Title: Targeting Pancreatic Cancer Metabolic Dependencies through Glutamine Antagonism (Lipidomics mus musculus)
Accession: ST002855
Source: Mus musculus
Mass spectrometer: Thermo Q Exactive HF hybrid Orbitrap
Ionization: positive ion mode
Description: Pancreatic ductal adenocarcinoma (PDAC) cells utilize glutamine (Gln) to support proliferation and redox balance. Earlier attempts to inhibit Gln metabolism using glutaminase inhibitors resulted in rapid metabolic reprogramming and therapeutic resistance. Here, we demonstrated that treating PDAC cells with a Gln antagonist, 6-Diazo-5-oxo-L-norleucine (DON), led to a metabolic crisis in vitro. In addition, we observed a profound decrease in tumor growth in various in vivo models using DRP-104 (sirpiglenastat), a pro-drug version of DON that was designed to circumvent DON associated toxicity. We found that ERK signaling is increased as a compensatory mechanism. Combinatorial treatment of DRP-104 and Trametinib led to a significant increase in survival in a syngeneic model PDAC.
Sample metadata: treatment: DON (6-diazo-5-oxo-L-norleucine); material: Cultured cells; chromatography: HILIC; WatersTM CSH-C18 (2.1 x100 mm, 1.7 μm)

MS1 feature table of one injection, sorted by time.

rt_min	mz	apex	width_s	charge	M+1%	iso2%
17.83	909.825	6.9e4	7	-	-	-
17.83	362.225	6.7e4	643	-	-	-
17.83	908.827	6.4e4	8	-	-	-
17.83	923.836	5.1e4	6	-	-	-
17.83	956.863	4.7e4	15	1	74	-
17.83	953.755	4.6e4	6	-	-	-
17.83	903.740	4.3e4	14	1	67	-
17.83	949.851	4.0e4	7	-	-	-
17.83	424.363	3.5e4	242	-	-	-
17.83	910.785	2.9e4	12	-	-	-
17.83	501.408	2.3e4	104	-	-	-
17.83	982.879	2.3e4	11	-	-	-
17.83	968.863	2.2e4	14	-	-	-
17.83	936.800	1.5e4	12	-	-	-
17.83	1486.385	1.5e4	6	-	-	-
17.85	927.740	4.6e4	7	-	-	-
17.85	393.839	1.8e4	58	-	-	-
17.85	934.842	1.7e4	6	-	-	-
17.85	516.427	1.2e4	8	-	-	-
17.88	939.812	1.6e5	15	1	72	-
17.88	824.752	3.3e4	10	-	-	-
17.88	974.816	2.4e4	6	-	-	-
17.88	1024.748	1.2e4	21	-	-	-
17.91	752.713	1.6e5	7	1	54	-
17.91	782.723	1.1e5	10	1	56	16
17.91	793.739	1.1e5	7	1	49	-
17.91	839.709	5.6e4	8	1	45	-
17.91	767.723	3.4e4	4	-	-	-
17.91	862.821	3.0e4	13	1	56	-
17.91	836.806	3.0e4	10	-	-	-
17.91	848.805	2.8e4	8	1	79	-
17.91	813.694	2.7e4	7	-	-	-
17.91	783.683	2.7e4	8	-	-	-
17.91	533.493	2.0e4	8	-	-	-
17.91	790.728	1.3e4	10	-	-	-
17.93	819.755	1.4e5	12	1	45	12
17.93	865.725	3.5e4	6	1	57	-
17.93	903.801	3.4e4	6	-	-	-
17.95	950.816	1.3e5	7	1	66	-
17.95	991.843	6.5e4	7	1	52	-
17.95	874.821	1.9e4	5	-	-	-
17.95	686.448	1.4e4	46	-	-	-
17.95	478.816	1.4e4	46	-	-	-
17.97	804.744	1.4e5	15	1	58	-
17.97	965.827	1.4e5	7	1	72	-
17.97	886.785	1.1e5	9	-	-	-
17.97	845.770	9.3e4	15	1	51	-
17.97	929.756	4.0e4	6	-	-	-
17.97	955.771	2.1e4	6	-	-	-
17.97	535.455	1.7e4	101	-	-	-
17.97	435.295	1.4e4	132	-	-	-
17.99	1643.506	1.7e5	6	1	124	109
17.99	854.759	1.7e5	6	1	63	-
17.99	895.786	1.1e5	6	1	63	-
17.99	947.817	1.1e5	9	1	65	-
17.99	1642.505	1.0e5	6	-	-	-
17.99	885.730	6.0e4	6	-	-	-
17.99	950.852	3.1e4	4	-	-	-
17.99	911.746	2.4e4	8	-	-	-
17.99	809.699	1.9e4	10	-	-	-
17.99	395.311	1.5e4	11	-	-	-
18.02	932.806	6.1e4	8	1	47	-
18.02	515.424	3.6e4	104	-	-	-
18.02	973.832	3.5e4	9	-	-	-
18.02	619.515	3.2e4	107	-	-	-
18.02	502.373	1.7e4	49	-	-	-
18.02	385.226	1.6e4	71	-	-	-
18.02	856.657	1.3e4	7	-	-	-
18.02	949.285	1.2e4	12	-	-	-
18.05	549.487	7.5e4	5	-	-	-
18.05	766.728	5.7e4	6	-	-	-
18.05	490.337	5.7e4	116	-	-	-
18.05	964.718	5.4e4	6	-	-	-
18.05	938.702	5.2e4	6	-	-	-
18.05	575.503	5.1e4	6	-	-	-
18.05	428.249	3.8e4	187	-	-	-
18.05	520.436	3.6e4	106	-	-	-
18.05	470.420	2.6e4	70	-	-	-
18.05	372.184	2.6e4	93	-	-	-
18.05	491.413	2.5e4	41	-	-	-
18.05	394.346	2.4e4	149	-	-	-
18.05	954.834	2.4e4	18	-	-	-
18.05	358.243	1.9e4	48	-	-	-
18.05	403.425	1.7e4	71	-	-	-
18.05	521.118	1.6e4	26	-	-	-
18.05	533.442	1.5e4	15	-	-	-
18.05	369.428	1.4e4	13	-	-	-
18.05	478.178	1.4e4	145	-	-	-
18.08	792.744	7.6e4	9	-	-	-
18.08	880.832	5.0e4	6	1	56	-
18.08	912.801	4.5e4	12	-	-	-
18.08	895.714	3.4e4	6	-	-	-
18.08	380.279	3.2e4	147	-	-	-
18.08	438.379	2.3e4	272	-	-	-
18.08	888.837	2.2e4	15	-	-	-
18.08	835.715	2.2e4	11	-	-	-
18.08	356.335	1.9e4	75	-	-	-
18.08	389.293	1.9e4	186	-	-	-
18.08	572.361	1.9e4	113	-	-	-
18.08	801.552	1.8e4	94	-	-	-
18.08	1025.751	1.6e4	58	-	-	-
18.08	541.320	1.5e4	36	-	-	-
18.08	843.582	1.4e4	30	-	-	-
18.11	905.756	1.3e5	8	1	62	-
18.11	970.879	8.1e4	9	1	73	-
18.11	984.895	7.5e4	6	1	73	-
18.11	936.858	6.1e4	4	-	-	-
18.11	952.869	4.8e4	6	-	-	-
18.11	504.353	3.6e4	87	-	-	-
18.11	664.602	3.5e4	6	-	-	-
18.11	978.886	2.5e4	6	-	-	-
18.11	581.343	1.8e4	51	-	-	-
18.11	914.853	1.6e4	8	-	-	-
18.11	666.687	1.5e4	56	-	-	-
18.11	526.431	1.3e4	32	-	-	-
18.11	468.389	1.2e4	23	-	-	-
18.13	937.854	1.3e5	6	1	70	-
18.13	830.760	1.3e5	14	1	56	-
18.13	1716.524	1.0e5	6	1	157	-
18.13	910.842	9.0e4	6	-	-	-
18.13	871.786	7.4e4	15	1	64	-
18.13	968.846	5.5e4	12	-	-	-
18.13	976.830	5.1e4	4	1	53	-
18.13	818.759	5.0e4	7	-	-	-
18.13	887.746	4.8e4	11	1	68	-
18.13	861.730	3.5e4	8	1	70	-
18.13	926.854	3.3e4	8	-	-	-
18.13	560.949	2.2e4	67	-	-	-
18.13	576.975	1.8e4	208	-	-	-
18.13	759.487	1.6e4	68	-	-	-
18.13	382.300	1.4e4	51	-	-	-
18.15	879.800	5.8e4	6	-	-	-
18.15	894.790	5.8e4	7	-	-	-
18.15	868.775	2.9e4	15	-	-	-
18.15	848.291	1.2e4	11	-	-	-
18.20	695.573	9.8e4	5	-	-	-
18.20	867.740	6.6e4	6	1	54	-
18.20	893.749	4.7e4	49	1	65	-
18.20	982.701	2.2e4	48	-	-	-
18.20	994.861	1.5e4	8	-	-	-
18.20	815.585	1.3e4	24	-	-	-
18.22	810.754	1.5e5	8	1	58	17
18.22	876.837	1.5e5	6	1	64	-
18.22	811.714	1.3e5	6	1	59	17
18.22	927.819	1.3e5	14	-	-	-
18.22	850.821	1.3e5	6	1	58	-
18.22	561.524	1.2e5	9	1	41	-
18.22	890.853	1.1e5	8	1	76	27
18.22	864.837	1.0e5	6	1	53	-
18.22	967.843	8.8e4	13	-	-	-
18.22	785.699	7.2e4	6	1	69	-
18.22	507.477	6.3e4	6	-	-	-
18.22	789.733	4.8e4	6	1	54	-
18.22	763.717	4.4e4	5	-	-	-
18.22	533.492	3.3e4	8	-	-	-
18.22	841.725	3.1e4	6	-	-	-
18.22	547.472	1.8e4	5	-	-	-
18.22	355.263	1.7e4	9	-	-	-
18.22	478.816	1.5e4	8	-	-	-
18.22	362.899	1.4e4	61	-	-	-
18.22	476.322	1.2e4	9	-	-	-
18.22	399.250	1.2e4	8	-	-	-
18.24	754.728	1.3e5	5	-	-	-
18.24	1791.544	1.3e5	4	1	127	-
18.24	509.492	9.0e4	5	1	33	-
18.24	902.852	8.4e4	6	1	59	-
18.24	837.730	7.5e4	9	1	64	-
18.24	914.816	7.5e4	8	-	-	-
18.24	952.831	6.5e4	9	1	78	-
18.24	916.869	6.3e4	9	1	70	-
18.24	844.775	4.0e4	11	-	-	-
18.24	633.532	3.4e4	105	-	-	-
18.24	931.771	2.9e4	11	-	-	-
18.24	978.842	2.3e4	24	-	-	-
18.24	443.304	1.2e4	9	-	-	-
18.26	975.848	1.4e5	6	1	62	-
18.26	896.806	5.6e4	6	-	-	-
18.26	939.777	4.5e4	5	-	-	-
18.26	955.847	3.4e4	18	1	52	-
18.26	587.539	1.7e4	5	-	-	-
18.26	395.836	1.5e4	6	-	-	-
18.29	913.761	9.8e4	7	1	66	-
18.29	870.791	4.9e4	8	-	-	-
18.29	992.900	4.5e4	5	-	-	-
18.29	928.868	2.5e4	12	1	71	-
18.29	815.748	2.3e4	8	-	-	-
18.29	774.272	2.2e4	54	-	-	-
18.29	414.231	1.4e4	9	-	-	-
18.31	899.817	1.4e5	15	-	-	-
18.31	940.832	2.1e4	7	-	-	-
18.31	361.234	1.4e4	29	-	-	-
18.33	529.440	2.4e4	102	-	-	-
18.33	405.300	1.5e4	50	-	-	-
18.33	356.152	1.4e4	65	-	-	-
18.35	1866.561	1.7e5	4	1	103	-
18.35	448.327	1.3e5	114	-	-	-
18.35	478.389	1.0e5	141	1	34	-
18.35	577.519	7.6e4	6	-	-	-
18.35	966.733	5.7e4	6	1	63	-
18.35	932.864	5.7e4	4	-	-	-
18.35	992.750	5.3e4	6	-	-	-
18.35	559.949	5.1e4	212	-	-	-
18.35	897.730	2.6e4	6	-	-	-
18.35	983.704	1.6e4	20	-	-	-
18.35	590.426	1.4e4	45	-	-	-
18.35	366.264	1.3e4	46	-	-	-
18.35	614.572	1.2e4	53	-	-	-
18.38	936.837	1.5e5	7	1	82	-
18.38	794.759	1.5e5	7	1	56	-
18.38	969.859	1.3e5	7	1	53	25
18.38	645.558	1.2e5	6	-	-	-
18.38	846.791	1.2e5	10	-	-	-
18.38	900.821	8.7e4	13	-	-	-
18.38	977.863	8.2e4	7	1	58	-
18.38	933.788	5.5e4	7	1	46	-
18.38	892.745	5.5e4	60	-	-	-
18.38	863.746	3.7e4	13	1	51	-
18.38	942.884	2.7e4	17	-	-	-
18.38	549.524	2.7e4	8	-	-	-
18.38	825.731	2.3e4	6	-	-	-
18.38	491.341	2.2e4	102	-	-	-
18.38	416.215	2.0e4	57	-	-	-
18.38	492.263	1.7e4	54	-	-	-
18.38	482.405	1.6e4	40	-	-	-
18.38	431.178	1.5e4	45	-	-	-
18.38	739.281	1.5e4	21	-	-	-
18.38	528.473	1.4e4	19	-	-	-
18.40	929.813	1.6e5	4	-	-	-
18.40	671.574	1.2e5	6	-	-	-
18.40	915.777	1.1e5	6	1	55	-
18.40	707.644	8.6e4	6	-	-	-
18.40	966.887	4.9e4	7	-	-	-
18.40	980.899	4.9e4	7	-	-	-
18.40	907.831	4.6e4	5	-	-	-
18.40	994.912	3.3e4	8	1	89	-
18.40	922.822	2.4e4	15	-	-	-
18.40	852.701	1.7e4	35	-	-	-
18.40	395.311	1.5e4	48	-	-	-
18.40	602.980	1.3e4	22	-	-	-
18.40	377.212	1.2e4	46	-	-	-
18.42	889.762	7.2e4	7	1	62	-
18.42	850.698	6.8e4	68	-	-	-
18.42	954.883	5.2e4	7	1	56	-
18.42	692.634	5.0e4	9	1	48	-
18.42	968.899	3.7e4	7	1	75	-
18.42	418.310	1.7e4	222	-	-	-
18.42	549.470	1.6e4	41	-	-	-
18.44	520.311	2.7e4	131	-	-	-
18.44	615.411	1.4e4	48	-	-	-
18.44	948.286	1.3e4	37	-	-	-
18.46	916.832	1.3e5	7	-	-	-
18.46	618.512	8.5e4	119	-	-	-
18.46	838.785	7.1e4	9	1	62	-
18.46	1939.581	6.9e4	5	1	129	-
18.46	957.858	5.4e4	7	1	58	-
18.46	1546.422	3.8e4	5	-	-	-
18.46	534.327	1.9e4	106	-	-	-
18.46	429.430	1.8e4	56	-	-	-
18.46	395.836	1.5e4	14	-	-	-
18.46	462.361	1.4e4	35	-	-	-
18.48	589.555	1.7e5	7	1	41	-
18.48	864.801	1.6e5	8	-	-	-
18.48	898.822	5.0e4	8	-	-	-
18.48	895.772	2.7e4	7	-	-	-
18.48	896.776	2.6e4	5	-	-	-
18.48	491.413	1.7e4	35	-	-	-
18.48	869.756	1.7e4	5	-	-	-
18.48	405.347	1.5e4	34	-	-	-
18.48	876.265	1.5e4	34	-	-	-
18.48	610.969	1.4e4	17	-	-	-
18.48	457.349	1.4e4	33	-	-	-
18.48	393.297	1.3e4	35	-	-	-
18.51	561.524	1.7e5	7	1	34	-
18.51	865.761	1.5e5	9	1	65	22
18.51	509.492	1.4e5	7	-	-	-
18.51	930.884	1.3e5	8	1	73	-
18.51	817.764	1.2e5	7	1	56	17
18.51	944.899	1.0e5	8	1	71	24
18.51	791.748	8.5e4	5	-	-	-
18.51	415.211	6.2e4	149	-	-	-
18.51	549.487	5.4e4	8	-	-	-
18.51	872.806	5.2e4	13	-	-	-
18.51	924.723	3.9e4	5	-	-	-
18.51	843.779	3.7e4	8	1	65	-
18.51	575.503	3.5e4	8	-	-	-
18.51	898.705	3.1e4	9	-	-	-
18.51	502.316	2.7e4	105	-	-	-
18.51	924.837	2.4e4	5	-	-	-
18.51	897.701	2.4e4	41	-	-	-
18.51	942.848	2.4e4	5	-	-	-
18.51	950.738	2.0e4	5	-	-	-
18.51	408.310	1.9e4	105	-	-	-
18.51	505.835	1.4e4	14	-	-	-
18.51	686.448	1.2e4	17	-	-	-
18.51	843.581	1.2e4	8	-	-	-
18.53	823.786	1.3e5	5	-	-	-
18.53	537.524	8.7e4	5	-	-	-
18.53	384.222	8.0e4	362	-	-	-
18.53	548.467	3.4e4	105	-	-	-
18.53	587.540	2.3e4	7	-	-	-
18.53	546.400	1.9e4	125	-	-	-
18.53	971.918	1.5e4	12	-	-	-
18.53	978.837	1.4e4	12	-	-	-
18.53	405.246	1.3e4	32	-	-	-
18.53	556.441	1.2e4	10	-	-	-
18.55	1983.548	1.5e5	4	-	-	-
18.55	891.778	4.2e4	13	1	61	-
18.55	1621.941	3.5e4	4	-	-	-
18.55	956.900	2.7e4	13	1	59	-
18.55	1024.748	1.8e4	54	-	-	-
18.55	525.104	1.3e4	12	-	-	-
18.55	654.332	1.2e4	14	-	-	-
18.57	927.848	1.3e5	13	1	61	-
18.57	375.358	1.2e4	29	-	-	-
18.59	935.803	8.7e4	6	1	61	-
18.59	1000.926	3.2e4	10	-	-	-
18.59	1014.942	2.8e4	6	-	-	-
18.59	420.858	2.1e4	85	-	-	-
18.59	760.863	1.7e4	6	-	-	-
18.59	355.263	1.6e4	15	-	-	-
18.59	456.140	1.4e4	13	-	-	-
18.62	909.788	1.6e5	5	1	69	21
18.62	953.864	7.9e4	10	1	71	-
18.62	883.772	7.2e4	5	1	60	-
18.62	988.926	7.2e4	5	1	57	-
18.62	974.911	7.1e4	5	1	67	-
18.62	956.864	6.4e4	8	-	-	-
18.62	948.895	3.0e4	5	-	-	-
18.62	994.765	2.8e4	5	-	-	-
18.62	997.891	2.2e4	6	-	-	-
18.62	879.778	1.9e4	5	-	-	-
18.62	442.124	1.5e4	10	-	-	-
18.62	526.431	1.2e4	29	-	-	-
18.64	874.822	1.0e5	9	-	-	-
18.64	893.828	7.9e4	6	1	52	-
18.64	853.762	4.6e4	6	1	67	-
18.64	962.910	4.0e4	5	-	-	-
18.64	917.793	3.8e4	10	1	48	-
18.64	549.524	3.7e4	6	-	-	-
18.64	827.746	2.8e4	5	-	-	-
18.64	783.614	1.6e4	14	-	-	-
18.64	579.535	1.5e4	25	-	-	-
18.64	472.275	1.2e4	29	-	-	-
18.66	952.890	1.4e5	5	1	64	-
18.66	938.853	1.0e5	9	1	74	-
18.66	979.879	4.0e4	13	1	87	-
18.66	796.775	3.3e4	6	1	62	-
18.66	962.829	2.0e4	44	-	-	-
18.66	996.931	1.3e4	6	-	-	-
18.68	355.149	7.6e4	178	-	-	-
18.68	754.281	3.4e4	65	-	-	-
18.68	389.373	2.4e4	136	-	-	-
18.68	383.263	2.0e4	222	-	-	-
18.68	943.808	1.7e4	8	-	-	-
18.68	388.342	1.4e4	21	-	-	-
18.68	414.231	1.3e4	35	-	-	-
18.68	373.098	1.3e4	29	-	-	-
18.70	632.528	9.4e4	104	-	-	-
18.70	765.609	8.5e4	5	1	56	-
18.70	900.837	5.9e4	7	-	-	-
18.70	376.209	5.9e4	117	-	-	-
18.70	462.342	5.4e4	65	-	-	-
18.70	412.280	4.9e4	7	-	-	-
18.70	679.626	4.4e4	5	-	-	-
18.70	458.420	4.3e4	92	-	-	-
18.70	696.607	3.7e4	5	-	-	-
18.70	394.295	3.5e4	109	-	-	-
18.70	504.426	3.1e4	86	-	-	-
18.70	449.330	2.9e4	97	-	-	-
18.70	828.300	2.5e4	65	-	-	-
18.70	970.915	2.5e4	13	-	-	-
18.70	472.436	2.4e4	86	-	-	-
18.70	455.311	2.2e4	51	-	-	-
18.70	829.301	2.2e4	27	1	80	-
18.70	549.471	1.5e4	28	-	-	-
18.70	533.443	1.5e4	26	-	-	-
18.70	570.457	1.5e4	22	-	-	-
18.70	815.585	1.4e4	24	-	-	-
18.70	1093.926	1.2e4	34	-	-	-
18.70	498.488	1.2e4	24	-	-	-
18.70	627.234	1.2e4	35	-	-	-
18.70	475.414	1.2e4	25	-	-	-
18.73	490.410	5.9e4	104	-	-	-
18.73	918.848	5.9e4	7	-	-	-
18.73	758.566	5.0e4	5	1	46	-
18.73	892.832	4.5e4	7	-	-	-
18.73	540.317	3.7e4	211	1	35	-
18.73	944.863	3.4e4	7	-	-	-
18.73	866.816	3.3e4	7	1	48	-
18.73	434.311	2.8e4	138	-	-	-
18.73	564.429	2.6e4	86	-	-	-
18.73	799.510	1.9e4	135	-	-	-
18.73	843.582	1.4e4	19	-	-	-
18.73	502.374	1.4e4	30	-	-	-
18.73	581.343	1.3e4	37	-	-	-
18.73	651.211	1.3e4	25	-	-	-
18.73	620.007	1.2e4	20	-	-	-
18.75	893.792	1.4e5	7	1	64	19
18.75	958.915	1.0e5	7	1	70	-
18.75	972.931	9.3e4	6	1	70	-
